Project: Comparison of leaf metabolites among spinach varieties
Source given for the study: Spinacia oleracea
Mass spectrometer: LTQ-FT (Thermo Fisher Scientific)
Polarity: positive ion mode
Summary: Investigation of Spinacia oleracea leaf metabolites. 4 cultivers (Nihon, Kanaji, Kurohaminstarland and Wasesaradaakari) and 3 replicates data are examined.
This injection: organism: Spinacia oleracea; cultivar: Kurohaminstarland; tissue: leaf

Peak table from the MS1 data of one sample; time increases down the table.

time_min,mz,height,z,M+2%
47.83,583.414,4.7e4,1,-
47.86,787.596,1.4e4,-,-
47.86,188.019,1.0e4,-,-
47.89,1056.808,2.9e4,-,-
47.89,599.410,1.7e4,-,-
47.89,765.519,1.2e4,-,-
47.89,235.165,1.2e4,-,-
47.89,394.334,1.1e4,-,-
47.89,1183.664,1.1e4,-,-
47.89,740.492,5.3e3,-,-
47.89,769.452,4.1e3,-,-
47.92,888.574,1.2e4,-,-
47.92,1097.875,1.2e4,-,-
47.92,394.318,7.5e3,-,-
47.92,766.500,6.1e3,-,-
47.92,392.301,5.4e3,-,-
47.92,1118.661,5.0e3,-,-
47.95,345.282,6.5e3,-,-
47.95,748.262,4.3e3,-,-
47.98,699.596,3.9e4,-,-
47.98,376.042,3.0e4,-,-
47.98,393.731,2.2e4,-,-
47.98,1057.812,1.6e4,-,-
47.98,1123.540,1.3e4,-,-
47.98,645.594,1.2e4,-,-
47.98,602.411,1.2e4,-,-
47.98,1495.690,1.1e4,-,-
47.98,608.269,9.8e3,-,-
47.98,747.573,8.6e3,-,-
47.98,747.549,7.3e3,-,-
47.98,392.283,7.2e3,-,-
48.01,1286.171,3.6e4,-,-
48.01,603.432,3.5e4,-,-
48.01,618.424,2.3e4,-,-
48.01,765.502,2.2e4,1,-
48.01,748.480,2.0e4,-,-
48.01,1103.704,1.8e4,-,-
48.01,765.551,1.7e4,-,-
48.01,1096.872,1.7e4,-,-
48.01,300.714,1.2e4,-,-
48.01,645.585,1.1e4,-,-
48.01,293.228,9.4e3,-,-
48.01,755.543,8.8e3,-,-
48.01,759.488,6.0e3,-,-
48.04,376.031,2.6e4,-,-
48.04,1132.739,1.7e4,1,-
48.04,300.709,5.9e3,-,-
48.07,304.642,8.3e3,-,-
48.10,764.499,3.7e4,-,-
48.10,1124.534,1.8e4,1,-
48.10,909.559,1.7e4,-,-
48.10,831.575,1.3e4,-,-
48.10,778.516,1.2e4,1,-
48.10,781.576,9.9e3,-,-
48.10,769.455,5.2e3,-,-
48.10,784.636,4.8e3,-,-
48.13,779.552,5.3e4,-,-
48.13,1494.004,3.2e4,1,49
48.13,729.495,2.9e4,1,-
48.13,1122.537,1.9e4,-,-
48.13,770.490,1.8e4,-,-
48.13,747.534,1.7e4,1,-
48.13,767.482,1.4e4,-,-
48.13,373.754,1.4e4,-,-
48.13,1140.230,1.4e4,-,-
48.13,784.522,1.1e4,-,-
48.13,666.616,9.8e3,-,-
48.13,764.471,9.6e3,-,-
48.13,1390.091,9.0e3,-,-
48.13,373.758,8.9e3,-,-
48.13,1372.076,8.6e3,-,-
48.13,292.731,7.0e3,-,-
48.13,643.570,7.0e3,-,-
48.13,643.610,6.8e3,-,-
48.13,380.025,5.7e3,-,-
48.13,376.022,5.4e3,-,-
48.13,382.273,5.3e3,-,-
48.16,747.477,3.9e4,-,-
48.16,567.441,3.7e4,1,-
48.16,1287.174,3.6e4,-,-
48.16,601.408,2.2e4,-,-
48.16,792.564,2.1e4,1,-
48.16,292.727,2.1e4,-,-
48.16,711.496,2.1e4,-,-
48.16,378.028,2.0e4,-,-
48.16,609.264,2.0e4,-,-
48.16,748.524,1.8e4,-,-
48.16,806.543,1.8e4,1,-
48.16,764.563,1.6e4,1,-
48.16,602.439,1.5e4,-,-
48.16,335.258,1.4e4,-,-
48.16,818.563,1.2e4,-,-
48.16,789.781,1.1e4,-,-
48.16,588.462,1.1e4,-,-
48.16,747.446,1.1e4,-,-
48.16,392.294,1.0e4,-,-
48.16,778.565,9.4e3,-,-
48.16,249.206,8.3e3,-,-
48.16,603.463,7.7e3,-,-
48.16,786.614,7.4e3,-,-
